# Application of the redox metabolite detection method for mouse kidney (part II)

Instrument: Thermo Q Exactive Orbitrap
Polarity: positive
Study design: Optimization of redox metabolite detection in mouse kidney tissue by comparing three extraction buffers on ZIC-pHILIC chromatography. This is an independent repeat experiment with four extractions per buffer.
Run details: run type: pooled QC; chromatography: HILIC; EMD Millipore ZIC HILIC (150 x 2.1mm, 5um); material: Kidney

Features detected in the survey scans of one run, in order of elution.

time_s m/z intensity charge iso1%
983 231.159 3.4e4 - -
983 181.159 3.0e4 - -
985 390.878 3.2e4 - -
985 207.174 3.1e4 - -
986 124.097 3.6e4 - -
988 173.137 3.1e4 - -
991 254.175 4.5e4 - -
992 259.917 3.9e4 - -
992 125.038 3.3e4 - -
994 120.102 7.0e4 - -
994 115.112 3.5e4 - -
994 274.959 3.1e4 - -
995 456.817 3.7e4 - -
995 759.222 3.1e4 - -
997 347.966 3.2e4 - -
997 376.900 3.0e4 - -
997 375.925 2.9e4 - -
998 340.268 5.5e4 - -
998 156.138 4.4e4 - -
998 318.900 2.9e4 - -
1000 225.196 5.4e4 - -
1000 251.047 3.4e4 - -
1009 329.955 3.5e4 - -
1009 96.081 2.9e4 - -
1010 217.180 3.1e4 - -
1010 551.218 2.9e4 - -
1013 117.102 3.6e4 - -
1013 243.074 3.4e4 - -
1018 344.035 3.3e4 - -
1018 437.925 3.2e4 - -
1021 227.200 3.2e4 - -
1021 200.201 3.0e4 - -
1021 355.875 2.9e4 - -
1022 168.138 3.5e4 - -
1022 440.875 3.3e4 - -
1024 406.888 3.0e4 - -
1027 100.039 3.0e4 - -
1028 375.937 9.2e4 - -
1028 496.811 3.9e4 - -
1028 193.159 3.6e4 - -
